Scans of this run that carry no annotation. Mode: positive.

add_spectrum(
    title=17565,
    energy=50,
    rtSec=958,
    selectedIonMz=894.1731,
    mzs=np.array([400.9523,696.3932,767.4365,821.0303]),
    intensities=np.array([783,840,1000,780])
)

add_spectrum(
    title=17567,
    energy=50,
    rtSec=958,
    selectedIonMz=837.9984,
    mzs=np.array([90.3322,110.0715,120.0810,151.8784,178.4887,228.4244,250.5083]),
    intensities=np.array([210,1000,278,211,200,294,230])
)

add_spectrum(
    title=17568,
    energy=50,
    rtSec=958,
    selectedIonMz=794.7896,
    mzs=np.array([86.0963,110.0711,120.0808,494.5356,571.7495,585.6537,634.3027]),
    intensities=np.array([1000,769,582,467,492,541,480])
)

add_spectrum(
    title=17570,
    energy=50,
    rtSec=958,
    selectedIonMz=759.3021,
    mzs=np.array([759.1712,759.3331,759.7946,767.4386,796.4199,923.1644,975.8571,1054.5817,1122.5374]),
    intensities=np.array([1000,673,727,723,586,545,634,793,582])
)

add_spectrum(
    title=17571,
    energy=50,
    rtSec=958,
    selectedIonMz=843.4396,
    mzs=np.array([477.7906,553.3109,767.4464,820.4936]),
    intensities=np.array([620,839,1000,871])
)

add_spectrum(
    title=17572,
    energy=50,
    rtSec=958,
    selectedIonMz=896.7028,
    mzs=np.array([467.3150,654.3633,677.3729,767.4310,772.4437,773.9664]),
    intensities=np.array([701,740,746,1000,789,652])
)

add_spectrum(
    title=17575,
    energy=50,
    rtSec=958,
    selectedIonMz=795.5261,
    mzs=np.array([84.0808,86.0963,86.9993,93.0451,94.9942,110.0714,151.1942,225.7998,512.9012]),
    intensities=np.array([501,346,328,327,261,1000,375,292,315])
)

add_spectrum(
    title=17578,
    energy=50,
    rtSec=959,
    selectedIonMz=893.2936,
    mzs=np.array([546.2643,553.3090,654.3587,655.3759,750.4359,767.4475,768.4450,772.9322,804.4371,851.1458]),
    intensities=np.array([348,350,586,294,341,1000,289,324,321,380])
)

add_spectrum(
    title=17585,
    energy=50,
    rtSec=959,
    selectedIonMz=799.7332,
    mzs=np.array([574.7093,637.3382,654.3615,767.4424]),
    intensities=np.array([598,635,1000,985])
)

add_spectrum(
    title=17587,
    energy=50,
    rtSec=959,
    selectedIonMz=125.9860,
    mzs=np.array([84.9597,108.0447]),
    intensities=np.array([758,1000])
)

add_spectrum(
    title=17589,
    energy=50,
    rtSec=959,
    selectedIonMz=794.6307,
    mzs=np.array([407.1515,634.0190]),
    intensities=np.array([883,1000])
)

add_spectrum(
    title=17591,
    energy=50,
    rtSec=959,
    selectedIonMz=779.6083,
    mzs=np.array([529.4103,689.2532]),
    intensities=np.array([897,1000])
)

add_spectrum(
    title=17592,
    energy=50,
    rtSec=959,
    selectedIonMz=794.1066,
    mzs=np.array([88.3986,110.0715,120.2974,221.2997,222.5011,441.8203]),
    intensities=np.array([642,1000,696,760,637,604])
)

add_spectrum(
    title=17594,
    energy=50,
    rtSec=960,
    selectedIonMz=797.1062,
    mzs=np.array([441.1932,466.2776,467.1902,553.3120,554.3002,607.3576,637.3320,654.3563,655.3601,656.3681,693.3877,736.3912,749.4363,767.4402,768.4518,772.9227,790.4331,795.4142]),
    intensities=np.array([232,258,379,599,266,302,473,1000,431,393,277,271,295,937,348,319,247,268])
)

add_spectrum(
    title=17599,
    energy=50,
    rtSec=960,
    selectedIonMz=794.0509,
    mzs=np.array([110.0712,180.4569,228.4237,272.5932,598.2667]),
    intensities=np.array([1000,787,912,787,784])
)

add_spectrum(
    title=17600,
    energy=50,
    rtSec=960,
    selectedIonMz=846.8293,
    mzs=np.array([539.3624,567.8668,654.3580,768.4439]),
    intensities=np.array([687,739,1000,837])
)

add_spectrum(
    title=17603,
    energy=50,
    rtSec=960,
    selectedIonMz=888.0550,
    mzs=np.array([94.3462,106.6989,110.0712,120.0812,129.1024,228.4275]),
    intensities=np.array([154,138,1000,280,384,216])
)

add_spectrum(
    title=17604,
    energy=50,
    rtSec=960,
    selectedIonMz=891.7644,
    mzs=np.array([441.1969,522.9798,654.3644,749.4405,767.4543,866.5302]),
    intensities=np.array([574,620,1000,708,960,708])
)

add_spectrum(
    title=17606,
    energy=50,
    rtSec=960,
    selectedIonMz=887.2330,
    mzs=np.array([110.0710,120.0809,129.1024,415.0689]),
    intensities=np.array([1000,397,401,190])
)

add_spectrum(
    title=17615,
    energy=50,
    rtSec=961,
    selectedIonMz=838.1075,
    mzs=np.array([104.5386,110.0712,111.3951,126.7066,171.8050,228.4101]),
    intensities=np.array([359,1000,323,365,362,316])
)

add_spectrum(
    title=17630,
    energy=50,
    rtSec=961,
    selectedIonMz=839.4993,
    mzs=np.array([110.0711,120.0808,129.1026,346.0140]),
    intensities=np.array([1000,422,456,128])
)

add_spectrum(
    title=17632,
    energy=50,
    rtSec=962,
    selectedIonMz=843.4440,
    mzs=np.array([479.3593,536.2950,654.3571,767.4415,838.1046,839.3354]),
    intensities=np.array([555,692,1000,959,834,751])
)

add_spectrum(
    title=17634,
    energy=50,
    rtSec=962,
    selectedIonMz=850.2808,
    mzs=np.array([402.3608,541.3012,695.5565,767.4301]),
    intensities=np.array([947,1000,935,943])
)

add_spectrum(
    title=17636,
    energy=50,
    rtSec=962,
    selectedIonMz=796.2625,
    mzs=np.array([615.4068,693.3815,767.4265,791.5565]),
    intensities=np.array([832,819,949,1000])
)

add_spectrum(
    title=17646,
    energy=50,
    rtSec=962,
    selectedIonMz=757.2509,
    mzs=np.array([494.2787,553.3141,636.8487,637.3351,654.3624,693.3793,749.4333]),
    intensities=np.array([306,527,319,298,1000,385,328])
)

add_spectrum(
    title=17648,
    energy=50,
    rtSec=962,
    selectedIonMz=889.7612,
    mzs=np.array([435.2119,636.8456,654.3560,754.4022,767.4450]),
    intensities=np.array([603,516,1000,573,815])
)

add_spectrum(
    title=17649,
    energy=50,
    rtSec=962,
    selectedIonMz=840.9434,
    mzs=np.array([400.1615,467.1903,497.2137,524.2458,553.3100,554.2792,637.3361,654.3579,655.3601,656.3666,693.3914,728.9091,737.3939,749.4465,767.4373,768.4466,772.4301,820.4839]),
    intensities=np.array([268,411,266,309,545,307,407,995,367,270,249,252,288,439,1000,405,456,419])
)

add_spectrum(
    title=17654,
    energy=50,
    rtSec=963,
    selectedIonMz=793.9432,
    mzs=np.array([473.1540,526.5258]),
    intensities=np.array([999,1000])
)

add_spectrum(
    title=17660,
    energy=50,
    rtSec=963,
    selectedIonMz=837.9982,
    mzs=np.array([92.0514,110.0716,120.0810,259.9100,314.9306,379.3717,499.3628]),
    intensities=np.array([371,1000,709,353,331,310,259])
)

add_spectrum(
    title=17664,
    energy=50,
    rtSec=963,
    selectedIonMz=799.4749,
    mzs=np.array([410.8562,430.1965,563.2949,654.3544,732.4055,767.4401,777.4356]),
    intensities=np.array([431,455,457,774,428,1000,799])
)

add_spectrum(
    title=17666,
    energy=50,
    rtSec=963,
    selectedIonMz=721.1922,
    mzs=np.array([654.3619]),
    intensities=np.array([1000])
)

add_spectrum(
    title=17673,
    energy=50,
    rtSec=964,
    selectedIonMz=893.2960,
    mzs=np.array([467.1906,524.2424,546.2625,553.3136,610.3074,654.3583,657.3253,767.4514,768.4250,772.4248,820.4924,866.5148]),
    intensities=np.array([455,452,363,363,302,1000,319,599,450,361,359,516])
)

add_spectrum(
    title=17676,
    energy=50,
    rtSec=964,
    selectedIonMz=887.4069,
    mzs=np.array([426.8730,467.7218]),
    intensities=np.array([975,1000])
)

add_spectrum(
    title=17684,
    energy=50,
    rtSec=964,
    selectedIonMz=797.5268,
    mzs=np.array([400.1612,467.1859,524.2480,538.2239,553.3095,621.3531,636.8473,637.3317,654.3568,655.3628,656.3696,726.3823,749.4421,750.4339,767.4418,768.4424,772.4267,772.9340]),
    intensities=np.array([282,369,294,260,376,243,321,244,875,292,287,258,312,246,1000,307,277,322])
)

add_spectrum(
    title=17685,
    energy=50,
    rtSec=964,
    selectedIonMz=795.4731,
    mzs=np.array([84.0808,86.0961,110.0714,129.1018]),
    intensities=np.array([879,766,1000,716])
)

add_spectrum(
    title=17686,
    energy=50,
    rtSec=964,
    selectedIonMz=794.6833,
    mzs=np.array([110.0714,195.1578,706.8323,790.7225]),
    intensities=np.array([1000,720,936,700])
)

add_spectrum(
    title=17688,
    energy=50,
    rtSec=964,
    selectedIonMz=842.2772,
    mzs=np.array([654.3572,767.4404,768.4456,821.4709]),
    intensities=np.array([1000,785,724,567])
)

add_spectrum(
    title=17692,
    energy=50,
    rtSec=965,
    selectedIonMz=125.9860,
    mzs=np.array([43.2985,84.9595,108.0448]),
    intensities=np.array([452,693,1000])
)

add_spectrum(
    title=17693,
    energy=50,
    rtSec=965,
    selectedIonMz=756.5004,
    mzs=np.array([429.2018,535.9493,754.8521]),
    intensities=np.array([644,611,1000])
)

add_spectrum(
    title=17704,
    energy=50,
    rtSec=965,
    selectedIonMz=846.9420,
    mzs=np.array([403.7615,413.5650]),
    intensities=np.array([791,1000])
)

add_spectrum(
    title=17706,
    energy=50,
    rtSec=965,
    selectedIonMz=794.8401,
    mzs=np.array([730.4288]),
    intensities=np.array([1000])
)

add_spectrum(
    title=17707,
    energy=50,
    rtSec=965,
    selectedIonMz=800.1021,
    mzs=np.array([468.1590,546.2647,656.6440,767.4395]),
    intensities=np.array([627,610,649,1000])
)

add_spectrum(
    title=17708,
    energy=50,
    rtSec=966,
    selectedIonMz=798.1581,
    mzs=np.array([485.3478,624.1080,775.4442]),
    intensities=np.array([653,671,1000])
)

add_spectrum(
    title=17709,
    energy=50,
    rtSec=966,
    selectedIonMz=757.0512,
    mzs=np.array([409.4191,466.2773,484.2776,496.7063,504.0729,538.2216,553.3121,593.3411,636.8428,637.3187,654.3604,655.3647,749.4484,754.8480,755.0555]),
    intensities=np.array([519,508,1000,523,624,510,844,634,954,744,848,617,893,629,701])
)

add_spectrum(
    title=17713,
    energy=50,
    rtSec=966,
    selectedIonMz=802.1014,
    mzs=np.array([456.1627]),
    intensities=np.array([1000])
)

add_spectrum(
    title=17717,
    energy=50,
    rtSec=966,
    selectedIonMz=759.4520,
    mzs=np.array([417.2153,420.0970,654.3668]),
    intensities=np.array([863,834,1000])
)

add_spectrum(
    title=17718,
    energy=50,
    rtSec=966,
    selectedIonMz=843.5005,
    mzs=np.array([467.1919,518.2717,654.3572,767.4481,813.4365,835.4293]),
    intensities=np.array([518,300,800,1000,362,367])
)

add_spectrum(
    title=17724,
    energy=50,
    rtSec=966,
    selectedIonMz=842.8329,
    mzs=np.array([654.3563,763.4205,767.4391,829.4528]),
    intensities=np.array([1000,467,626,487])
)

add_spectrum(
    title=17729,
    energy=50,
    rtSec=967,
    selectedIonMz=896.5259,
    mzs=np.array([649.6846,654.3615,767.4430,768.4487]),
    intensities=np.array([893,935,801,1000])
)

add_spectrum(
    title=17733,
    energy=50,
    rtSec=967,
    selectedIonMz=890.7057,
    mzs=np.array([467.1900,524.2480,546.2614,553.3093,554.2897,637.3347,654.3555,655.3641,656.3680,693.3792,749.4460,767.4401,768.4528,772.4308,813.4342,820.4848,866.5088,867.5129]),
    intensities=np.array([320,301,246,480,261,327,995,247,269,247,281,1000,390,309,320,277,433,255])
)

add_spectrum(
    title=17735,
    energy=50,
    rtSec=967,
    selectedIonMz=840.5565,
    mzs=np.array([467.1896,524.2538,553.3124,554.2785,572.2870,624.3336,637.3369,654.3608,655.3665,667.3494,767.4420,768.4371,786.4475,795.3967,820.4794]),
    intensities=np.array([519,396,445,312,358,304,474,1000,531,320,669,330,329,472,451])
)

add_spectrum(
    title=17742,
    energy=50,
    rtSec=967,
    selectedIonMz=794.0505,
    mzs=np.array([226.4148,526.3217]),
    intensities=np.array([848,1000])
)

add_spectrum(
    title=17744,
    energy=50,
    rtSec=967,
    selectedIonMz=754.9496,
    mzs=np.array([79.7689,100.1539,101.7776,126.1709,156.0931,186.2612,228.4246,363.4251]),
    intensities=np.array([966,908,921,859,986,873,994,1000])
)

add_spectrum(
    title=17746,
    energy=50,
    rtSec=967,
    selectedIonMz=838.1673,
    mzs=np.array([110.0716,120.0812,129.1021,133.8701]),
    intensities=np.array([1000,460,534,402])
)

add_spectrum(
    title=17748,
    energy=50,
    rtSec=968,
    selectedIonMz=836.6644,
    mzs=np.array([89.9009,110.0712,120.0814,129.1029,138.1064,540.1251,769.5441]),
    intensities=np.array([174,1000,195,407,172,177,201])
)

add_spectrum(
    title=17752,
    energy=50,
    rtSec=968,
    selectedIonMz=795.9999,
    mzs=np.array([409.8395]),
    intensities=np.array([1000])
)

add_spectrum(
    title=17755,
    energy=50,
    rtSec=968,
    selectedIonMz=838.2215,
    mzs=np.array([91.0134,110.0714,120.0815,129.1030,166.0656]),
    intensities=np.array([354,1000,570,400,299])
)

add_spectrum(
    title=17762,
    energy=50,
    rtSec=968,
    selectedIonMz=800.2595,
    mzs=np.array([438.4621,536.2750,654.3599,722.5366,727.8769]),
    intensities=np.array([818,763,1000,866,905])
)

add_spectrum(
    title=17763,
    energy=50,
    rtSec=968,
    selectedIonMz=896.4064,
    mzs=np.array([403.9715,506.3320,654.3551,655.3911,767.4380,768.4435,866.5161,888.5950]),
    intensities=np.array([577,489,790,502,831,766,656,1000])
)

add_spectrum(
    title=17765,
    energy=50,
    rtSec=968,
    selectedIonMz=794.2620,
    mzs=np.array([110.0713,440.0114,645.6909,754.2490]),
    intensities=np.array([1000,593,522,609])
)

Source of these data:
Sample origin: Homo sapiens (uninfected)
Acquired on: Thermo Orbitrap Exploris 240
Sample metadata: treatment: vehicle (DMSO); material: red blood cells; health: uninfected; time: 8 h; chromatography: HILIC; Atlantis Premier BEH Z-HILIC (100 x 2.1mm, 1.7um)
Data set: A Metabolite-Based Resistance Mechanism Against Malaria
